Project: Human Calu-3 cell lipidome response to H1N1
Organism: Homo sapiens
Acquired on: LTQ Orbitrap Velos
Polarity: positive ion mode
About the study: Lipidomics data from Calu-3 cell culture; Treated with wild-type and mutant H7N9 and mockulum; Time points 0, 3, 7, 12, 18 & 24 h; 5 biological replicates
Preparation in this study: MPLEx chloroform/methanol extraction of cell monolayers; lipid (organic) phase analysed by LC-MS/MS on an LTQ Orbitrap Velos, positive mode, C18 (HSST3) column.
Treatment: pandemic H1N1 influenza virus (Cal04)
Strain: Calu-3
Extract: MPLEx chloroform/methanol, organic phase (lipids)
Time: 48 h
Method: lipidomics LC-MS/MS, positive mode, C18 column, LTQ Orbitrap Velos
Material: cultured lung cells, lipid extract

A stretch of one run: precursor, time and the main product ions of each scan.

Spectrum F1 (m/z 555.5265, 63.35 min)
	162.0349: I = 96
	199.1129: I = 260
	299.2655: I = 79
	311.2137: I = 127
	313.2790: I = 269
	366.9285: I = 268
	425.2614: I = 201
	437.4171: I = 107
	439.4465: I = 168
	475.5186: I = 82
	503.3616: I = 131
	511.5145: I = 86
	514.3618: I = 91
	519.3938: I = 93
	537.6143: I = 1000
	538.5579: I = 134
	546.0421: I = 129
	546.9635: I = 396

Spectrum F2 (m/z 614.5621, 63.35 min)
	133.0842: I = 63
	141.8475: I = 30
	264.2643: I = 1000
	292.2958: I = 45
	298.2568: I = 42
	325.6707: I = 30
	524.6776: I = 30

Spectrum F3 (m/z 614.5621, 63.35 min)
	225.2201: I = 44
	264.1935: I = 1000
	282.2689: I = 30
	292.3574: I = 54
	297.3408: I = 68
	298.3179: I = 78
	313.3062: I = 78
	316.1901: I = 91
	341.3119: I = 59
	368.4160: I = 78
	371.3520: I = 77
	372.3302: I = 48
	374.3387: I = 40
	415.3071: I = 86
	579.5359: I = 131
	596.7037: I = 97
	597.5670: I = 264
	606.3815: I = 30

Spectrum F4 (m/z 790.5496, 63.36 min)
	184.0191: I = 89
	237.1556: I = 108
	357.4214: I = 69
	506.4864: I = 457
	508.2741: I = 58
	552.3225: I = 123
	610.6331: I = 90
	666.7255: I = 1000
	692.6765: I = 156
	728.9598: I = 117
	731.9175: I = 118
	747.5741: I = 181

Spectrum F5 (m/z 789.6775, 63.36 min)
	184.0806: I = 1000
	185.0683: I = 398
	221.1432: I = 92
	322.3908: I = 260
	356.1825: I = 48
	369.3797: I = 67
	463.2395: I = 117
	505.3631: I = 179
	507.2912: I = 81
	523.5736: I = 53
	579.6365: I = 97
	591.0436: I = 70
	596.9266: I = 48
	643.6802: I = 74
	665.7981: I = 317
	669.4716: I = 102
	733.4135: I = 338
	761.6346: I = 50

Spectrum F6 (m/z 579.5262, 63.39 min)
	95.0842: I = 634
	97.0998: I = 246
	109.0996: I = 434
	111.1152: I = 121
	123.1150: I = 243
	125.1306: I = 36
	137.1304: I = 108
	151.1457: I = 49
	165.1612: I = 32
	221.2233: I = 27
	239.2330: I = 151
	249.2538: I = 26
	267.2641: I = 94
	579.5248: I = 1000

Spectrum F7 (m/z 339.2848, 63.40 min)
	93.0686: I = 47
	95.0843: I = 189
	97.0635: I = 30
	97.0999: I = 137
	107.0841: I = 62
	109.0997: I = 132
	111.0789: I = 32
	111.1152: I = 68
	121.0994: I = 169
	123.1151: I = 49
	125.0942: I = 34
	135.1148: I = 163
	139.1098: I = 29
	149.1302: I = 78
	163.1458: I = 35
	247.2383: I = 59
	265.2485: I = 60
	339.2843: I = 1000

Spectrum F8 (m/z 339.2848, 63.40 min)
	95.0875: I = 159
	107.1422: I = 46
	109.1505: I = 135
	121.1327: I = 211
	123.0972: I = 89
	125.0973: I = 100
	135.1257: I = 257
	139.0943: I = 175
	143.1595: I = 54
	149.1588: I = 169
	151.1577: I = 96
	163.1461: I = 152
	165.1324: I = 73
	181.1353: I = 78
	191.2310: I = 123
	247.2393: I = 683
	265.1961: I = 1000
	266.1071: I = 71

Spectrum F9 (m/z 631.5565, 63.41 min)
	95.0843: I = 203
	105.0684: I = 122
	109.0997: I = 134
	119.0839: I = 173
	121.0995: I = 289
	131.0835: I = 110
	133.0992: I = 260
	135.1149: I = 172
	147.1147: I = 110
	189.1609: I = 104
	203.1763: I = 424
	217.1917: I = 304
	264.2645: I = 235
	265.2681: I = 125
	282.2750: I = 115
	297.2534: I = 273
	315.2635: I = 1000
	389.2987: I = 111

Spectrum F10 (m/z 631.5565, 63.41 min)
	203.1291: I = 55
	217.1013: I = 71
	231.1789: I = 25
	264.2491: I = 54
	265.2098: I = 36
	297.2116: I = 149
	299.3648: I = 41
	315.2403: I = 511
	317.3168: I = 25
	333.2547: I = 38
	341.3353: I = 30
	371.3720: I = 66
	389.2873: I = 396
	391.3201: I = 1000
	407.4301: I = 26
	539.5001: I = 45
	612.7603: I = 24
	613.6038: I = 719

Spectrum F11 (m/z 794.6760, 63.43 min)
	184.0705: I = 59
	252.2650: I = 113
	264.2646: I = 1000
	282.2749: I = 111
	368.3833: I = 26
	614.6141: I = 26
	616.6295: I = 46
	632.6237: I = 33

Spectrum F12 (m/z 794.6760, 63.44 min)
	264.2188: I = 459
	368.3741: I = 28
	602.6660: I = 46
	614.6495: I = 1000
	615.2843: I = 28
	616.6525: I = 145
	632.6427: I = 351
